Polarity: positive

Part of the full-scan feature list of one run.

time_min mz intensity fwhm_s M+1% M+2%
10.25 281.053 1.4e1 9 - -
10.25 101.321 5.1e0 7 - -
10.27 179.075 7.1e0 7 - -
10.29 111.519 2.0e1 7 - -
10.29 158.001 1.0e1 8 - -
10.29 146.955 7.1e0 11 - -
10.29 100.194 5.1e0 11 - -
10.31 181.925 1.5e1 15 - -
10.31 183.930 1.0e1 9 - -
10.32 108.965 1.1e1 9 - -
10.32 251.204 3.0e0 9 - -
10.34 128.948 1.4e1 10 - -
10.36 182.959 2.0e1 9 - -
10.36 295.887 1.3e1 6 - -
10.36 186.923 1.3e1 16 - -
10.36 302.864 1.0e1 16 - -
10.36 103.967 7.1e0 6 - -
10.37 291.893 1.9e1 6 - -
10.37 161.973 9.1e0 9 - -
10.37 133.929 7.5e0 17 - -
10.37 202.432 6.1e0 11 - -
10.37 109.514 3.7e0 5 - -
10.39 187.925 2.6e1 12 - -
10.39 124.962 1.2e1 12 - -
10.39 108.911 4.1e0 5 - -
10.41 100.959 1.4e1 8 - -
10.41 179.064 3.0e0 6 - -
10.42 102.012 6.1e0 14 - -
10.42 246.879 4.1e0 6 - -
10.42 215.890 3.0e0 7 - -
10.44 125.965 2.6e1 48 - -
10.44 111.969 7.1e0 22 - -
10.44 171.146 7.1e0 9 - -
10.46 100.431 5.1e0 10 - -
10.48 111.521 1.5e1 9 - -
10.48 185.923 1.2e1 7 - -
10.48 272.885 1.0e1 9 - -
10.48 113.016 9.1e0 18 - -
10.49 108.517 1.4e1 15 - -
10.49 252.864 7.1e0 5 - -
10.51 285.847 5.1e0 8 - -
10.53 281.050 1.1e1 9 - -
10.53 109.512 6.1e0 9 - -
10.54 112.014 2.0e1 14 - -
10.56 182.963 2.4e1 8 - -
10.56 153.128 7.1e0 12 - -
10.58 142.989 1.9e1 9 - -
10.58 202.423 5.1e0 4 - -
10.58 109.515 4.1e0 11 - -
10.59 103.966 9.9e0 10 - -
10.59 313.897 9.1e0 7 - -
10.59 260.886 6.1e0 10 - -
10.61 154.968 2.5e1 18 20 -
10.61 119.962 1.7e1 14 - -
10.61 130.970 8.1e0 11 - -
10.61 244.892 6.1e0 7 - -
10.61 408.783 4.1e0 10 - -
10.61 236.936 4.1e0 10 - -
10.63 184.928 1.8e1 11 - -
10.63 149.933 9.1e0 10 - -
10.63 265.901 4.1e0 10 - -
10.65 124.957 1.1e1 7 - -
10.65 100.276 6.1e0 10 - -
10.66 100.958 2.0e1 8 - -
10.66 199.181 4.1e0 8 - -
10.68 181.924 1.1e1 11 - -
10.68 128.034 1.0e1 5 - -
10.70 128.952 1.3e1 7 - -
10.70 116.975 6.2e0 7 - -
10.70 183.965 5.1e0 9 - -
10.73 153.961 1.6e1 16 - -
10.73 293.880 1.5e1 13 - -
10.75 161.972 7.1e0 7 - -
10.78 182.962 2.7e1 35 - -
10.78 201.967 5.1e0 13 - -
10.80 306.895 1.0e1 6 - -
10.80 102.090 6.1e0 7 - -
10.82 114.968 1.6e1 4 - -
10.82 119.956 1.3e1 14 - -
10.83 102.507 1.3e1 28 - -
10.87 128.955 1.5e1 7 - -
10.88 106.906 6.9e0 21 - -
10.90 109.971 1.4e1 16 - -
10.90 281.055 9.1e0 16 - -
10.92 135.972 2.0e1 19 - -
10.92 108.962 1.0e1 19 - -
10.92 223.063 9.8e0 8 - -
10.93 284.908 1.2e1 10 - -
10.93 118.963 1.0e1 30 - -
10.95 101.072 1.9e1 5 - -
10.95 245.880 1.4e1 17 - -
10.95 313.908 1.1e1 17 - -
10.95 297.081 1.1e1 7 - -
10.97 140.950 2.0e1 7 - -
10.97 291.892 1.6e1 13 - -
10.97 159.965 7.1e0 11 - -
10.97 156.996 7.1e0 7 - -
10.99 187.925 2.5e1 38 - -
10.99 391.284 9.1e0 9 - -
11.00 102.008 8.0e0 26 - -
11.00 101.569 3.0e0 12 - -
11.02 286.908 7.1e0 8 - -
11.04 140.955 2.5e1 10 - -
11.04 108.516 1.1e1 9 - -
11.04 153.128 9.2e0 3 - -
11.04 482.835 5.1e0 5 - -
11.05 128.030 8.1e0 21 - -
11.07 184.926 1.8e1 19 - -
11.09 111.518 1.3e1 8 - -
11.10 223.993 1.3e1 8 - -
11.10 114.074 5.1e0 11 - -
11.12 187.984 5.1e0 17 - -
11.16 243.887 2.3e1 10 - -
11.16 183.926 1.2e1 6 - -
11.17 153.959 1.6e1 19 - -
11.17 112.961 9.1e0 6 - -
11.19 223.984 1.2e1 7 - -
11.19 155.968 8.1e0 11 - -
11.19 174.962 4.1e0 7 - -
11.21 245.882 1.8e1 8 - -
11.22 149.932 1.1e1 7 - -
11.22 116.973 8.3e0 12 - -
11.22 110.978 8.1e0 8 - -
11.22 100.050 5.1e0 9 - -
11.22 391.809 4.1e0 9 - -
11.24 297.079 1.1e1 12 - -
11.26 113.017 1.0e1 10 - -
11.27 154.967 2.2e1 38 - -
11.27 125.968 1.3e1 11 - -
11.27 149.020 8.1e0 7 - -
11.27 261.896 4.1e0 10 - -
11.29 140.953 2.9e1 10 - -
11.29 111.522 7.8e0 16 - -
11.31 156.989 1.1e1 26 - -
11.31 171.151 6.1e0 7 - -
11.33 121.959 6.1e0 7 - -
11.33 151.079 4.1e0 8 - -
11.36 142.989 2.5e1 6 - -
11.36 181.925 1.1e1 23 - -
11.36 158.003 9.1e0 11 - -
11.38 101.073 1.7e1 10 - -
11.38 284.910 5.4e0 7 - -
11.39 184.923 1.4e1 7 - -
11.39 149.937 1.4e1 8 - -
11.39 100.101 6.3e0 4 - -
11.41 183.929 8.1e0 5 - -
11.41 100.833 4.1e0 6 - -
11.43 109.967 1.0e1 19 - -
11.43 242.884 6.1e0 8 - -
11.44 113.016 6.1e0 6 - -
11.46 137.963 2.4e1 17 - -
11.46 297.086 2.0e1 9 - -
11.46 125.964 1.3e1 12 - -
11.46 112.520 5.1e0 6 - -
11.46 100.430 4.5e0 7 - -
11.48 182.963 2.6e1 10 - -
11.48 119.961 1.5e1 24 - -
11.48 281.051 8.1e0 6 - -
11.50 114.960 1.5e1 16 - -
11.50 100.657 3.0e0 8 - -
11.51 135.972 2.1e1 26 - -
11.51 144.966 1.0e1 11 - -
11.51 102.007 6.1e0 12 - -
11.53 282.219 5.1e0 8 - -
11.55 158.961 2.8e1 10 - -
11.55 125.968 1.2e1 19 - -
11.55 211.433 7.3e0 12 - -
11.56 274.895 5.1e0 8 - -
11.56 204.136 4.1e0 11 - -
11.56 519.141 4.1e0 7 - -
11.60 108.960 1.4e1 6 - -
11.60 118.963 7.3e0 7 - -
11.60 112.515 6.1e0 10 - -
11.61 101.069 1.7e1 11 - -
11.63 119.957 1.4e1 6 - -
11.65 245.881 1.5e1 24 - -
11.65 161.972 9.1e0 10 - -
11.67 102.507 1.5e1 37 - -
11.67 109.515 6.1e0 39 - -
11.68 184.928 1.4e1 17 - -
11.68 153.127 1.0e1 8 - -
11.68 149.024 6.1e0 15 - -
11.70 154.968 2.4e1 15 - -
11.70 223.989 1.5e1 8 - -
11.70 153.957 1.3e1 10 - -
11.70 156.988 1.1e1 7 - -
11.70 102.012 7.1e0 9 - -
11.72 241.886 2.0e1 12 - -
11.73 100.959 2.5e1 18 - -
11.73 149.932 1.6e1 12 - -
11.73 128.953 9.1e0 21 - -
11.73 397.375 5.4e0 9 - -
11.75 181.926 1.2e1 11 - -
11.75 111.519 1.2e1 19 - -
11.75 297.089 1.0e1 13 - -
11.75 124.960 8.8e0 8 - -
11.75 133.935 8.1e0 5 - -
11.77 114.958 1.3e1 20 - -
11.78 140.952 1.8e1 33 - -
11.78 313.900 1.0e1 19 - -
